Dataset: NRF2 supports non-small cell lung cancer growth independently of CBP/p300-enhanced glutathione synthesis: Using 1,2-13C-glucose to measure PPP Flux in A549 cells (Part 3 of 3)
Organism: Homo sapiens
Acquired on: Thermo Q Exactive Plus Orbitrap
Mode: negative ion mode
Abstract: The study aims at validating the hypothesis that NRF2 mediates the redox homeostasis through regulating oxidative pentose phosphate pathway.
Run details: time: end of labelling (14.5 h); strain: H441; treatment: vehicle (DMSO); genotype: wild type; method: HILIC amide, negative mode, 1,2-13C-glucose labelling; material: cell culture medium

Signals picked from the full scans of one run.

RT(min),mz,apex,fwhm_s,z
0.90,377.282,9.4e4,2,-
0.90,699.131,8.1e4,2,-
0.90,112.984,9.4e5,46,-
0.90,564.344,8.6e5,3,1
0.90,529.462,7.9e5,3,1
0.90,519.405,3.2e5,2,1
0.90,376.286,3.1e5,3,-
0.90,169.833,1.8e5,8,-
0.90,431.139,1.4e5,2,-
0.91,681.297,4.4e5,3,1
0.91,190.883,3.0e5,4,-
0.91,167.836,1.6e5,11,-
0.91,623.574,1.5e5,2,1
0.91,605.479,1.1e5,2,-
0.91,479.374,2.0e5,3,-
0.91,200.998,2.0e5,4,-
0.91,447.134,1.7e5,3,-
0.91,280.945,1.6e5,3,-
0.91,516.406,1.3e5,2,-
0.91,671.267,1.1e5,3,-
0.91,508.281,1.0e5,3,-
0.91,128.009,9.8e4,4,-
0.91,534.424,9.3e4,2,-
0.91,415.853,8.9e4,3,-
0.91,155.873,8.8e4,4,-
0.91,417.337,8.5e4,2,-
0.91,360.193,8.4e4,2,-
0.92,146.907,2.8e5,4,-
0.92,489.395,2.4e5,3,1
0.92,217.011,2.0e5,5,-
0.92,655.422,1.1e5,2,-
0.92,467.214,1.0e5,3,-
0.92,494.957,8.7e4,2,-
0.92,249.100,5.1e5,6,-
0.92,527.235,3.4e5,2,1
0.92,349.251,2.5e5,3,-
0.92,213.963,2.5e5,3,-
0.92,253.074,2.2e5,5,-
0.92,678.297,2.2e5,3,1
0.92,596.545,1.7e5,2,-
0.92,144.991,1.7e5,3,-
0.92,511.277,1.6e5,2,-
0.92,353.343,9.1e4,2,-
0.92,169.873,7.9e4,3,-
0.93,166.039,7.8e5,4,-
0.93,359.296,3.9e5,3,1
0.93,595.542,2.0e5,3,-
0.93,367.358,1.9e5,3,-
0.93,325.311,1.8e5,4,-
0.93,264.160,1.5e5,3,-
0.93,381.374,1.2e5,2,-
0.93,226.061,1.2e5,3,-
0.93,387.097,9.3e4,3,-
0.93,131.070,8.4e4,7,-
0.93,249.002,8.1e4,2,-
0.93,225.061,1.1e6,4,-
0.93,339.327,6.0e5,3,1
0.93,351.185,3.8e5,3,-
0.93,257.939,2.8e5,5,-
0.93,354.855,2.1e5,2,-
0.93,225.080,1.7e5,6,-
0.93,423.312,1.5e5,2,-
0.93,390.813,1.4e5,2,-
0.93,265.181,1.4e5,3,-
0.93,655.068,1.1e5,3,-
0.93,321.220,1.1e5,2,-
0.93,134.864,1.0e5,6,-
0.93,598.517,9.5e4,3,-
0.93,137.023,8.3e4,3,-
0.94,311.295,1.1e6,3,1
0.94,388.155,8.6e5,3,1
0.94,149.008,5.1e5,4,-
0.94,388.816,2.0e5,2,-
0.94,513.219,1.8e5,2,-
0.94,352.858,1.4e5,2,-
0.94,583.047,1.4e5,3,-
0.94,386.819,1.4e5,2,-
0.94,363.184,1.3e5,2,-
0.94,505.051,1.0e5,2,-
0.94,356.852,1.0e5,2,-
0.94,75.007,8.9e4,3,-
0.94,242.176,1.1e6,3,-
0.94,233.154,7.6e5,3,1
0.94,239.128,5.9e5,4,-
0.94,343.170,4.2e5,2,1
0.94,521.083,4.2e5,4,-
0.94,235.064,3.9e5,2,-
0.94,108.019,2.8e5,3,-
0.94,366.271,2.1e5,4,-
0.94,275.165,1.9e5,3,-
0.94,428.873,1.4e5,2,-
0.94,227.058,1.3e5,3,-
0.94,269.131,1.0e5,2,-
0.94,117.054,9.0e4,4,-
0.94,422.257,3.7e5,4,-
0.94,369.301,3.3e5,2,-
0.94,489.241,3.1e5,3,-
0.94,93.000,2.8e5,3,-
0.94,421.299,2.5e5,4,-
0.94,95.980,2.3e5,4,-
0.94,309.280,1.4e5,3,-
0.94,523.081,1.3e5,4,-
0.94,295.264,1.2e5,4,-
0.94,144.922,9.4e4,5,-
0.94,92.994,9.3e4,4,-
0.95,68.994,6.6e5,3,-
0.95,126.904,5.7e5,4,-
0.95,297.280,4.7e5,3,-
0.95,169.876,3.4e5,16,-
0.95,581.049,3.3e5,4,-
0.95,567.535,2.7e5,2,-
0.95,221.154,1.8e5,2,-
0.95,92.020,1.8e5,3,-
0.95,74.989,1.6e5,4,-
0.95,365.267,8.4e5,3,-
0.95,329.269,5.8e5,3,-
0.95,277.166,3.3e5,2,-
0.95,433.066,3.3e5,4,-
0.95,431.033,3.1e5,3,-
0.95,70.816,2.9e5,3,-
0.95,261.813,2.6e5,3,-
0.95,90.008,1.9e5,3,-
0.95,399.323,1.9e5,3,-
0.95,178.842,1.4e5,3,-
0.95,93.018,1.3e5,4,-
0.95,116.968,1.2e5,3,-
0.95,419.257,1.1e5,4,-
0.96,92.024,9.4e5,3,-
0.96,389.076,5.2e5,3,1
0.96,539.504,4.3e5,2,1
0.96,390.240,4.3e5,3,1
0.96,167.019,3.6e5,2,-
0.96,381.195,2.6e5,3,-
0.96,327.057,2.6e5,5,-
0.96,383.189,2.5e5,3,-
0.96,337.187,2.1e5,2,-
0.96,132.899,2.0e5,3,-
0.96,419.051,1.9e5,3,-
0.96,374.477,1.7e5,3,-
0.96,138.029,1.7e5,4,-
0.96,374.017,1.1e5,1,-
0.96,507.030,7.9e5,3,1
0.96,300.025,6.6e5,3,-
0.96,104.024,5.3e5,3,-
0.96,186.113,4.2e5,2,-
0.96,345.032,3.6e5,2,-
0.96,117.018,3.6e5,8,-
0.96,140.024,3.2e5,2,-
0.96,326.270,2.8e5,2,-
0.96,338.239,2.7e5,3,-
0.96,211.133,2.2e5,2,-
0.96,207.138,1.9e5,2,-
0.96,343.285,1.8e5,3,-
0.96,195.138,1.5e5,4,-
0.97,225.007,8.7e5,4,-
0.97,301.238,6.3e5,3,-
0.97,359.047,6.1e5,3,1
0.97,171.102,4.0e5,5,-
0.97,390.847,2.6e5,20,-
0.97,82.028,2.4e5,7,-
0.97,225.149,2.1e5,2,-
0.97,449.044,2.0e5,4,-
0.97,176.842,2.0e5,4,-
0.97,434.555,1.9e5,3,-
0.97,187.097,1.8e5,4,-
0.97,582.050,1.6e5,4,-
0.97,374.009,1.5e5,4,-
0.97,432.033,1.5e5,3,-
0.97,108.567,1.4e5,3,-
0.97,93.562,1.4e5,3,-
0.97,285.011,1.1e5,2,-
0.97,433.012,7.0e5,3,1
0.97,277.144,5.2e5,3,1
0.97,63.808,3.7e5,3,-
0.97,267.233,3.2e5,3,-
0.97,259.813,2.8e5,3,-
0.97,393.267,2.6e5,2,-
0.97,93.036,2.5e5,3,-
0.97,117.020,2.3e5,2,-
0.97,155.070,2.2e5,3,-
0.97,156.056,1.9e5,3,-
0.97,243.053,1.8e5,2,-
0.97,298.239,1.8e5,3,-
0.97,197.092,1.4e5,7,-
0.97,226.007,1.4e5,4,-
0.97,70.055,1.3e5,2,-
0.97,295.155,1.3e5,2,-
0.97,561.486,1.3e5,2,-
0.98,315.058,1.1e6,2,1
0.98,337.236,1.1e6,3,-
0.98,237.149,9.4e5,3,1
0.98,315.254,3.8e5,3,-
0.98,511.473,3.2e5,2,-
0.98,495.300,2.9e5,1,-
0.98,323.220,2.9e5,3,-
0.98,505.049,2.6e5,2,-
0.98,96.008,2.3e5,5,-
0.98,433.971,1.7e5,3,-
0.98,125.042,1.6e5,18,-
0.98,235.133,1.5e5,4,-
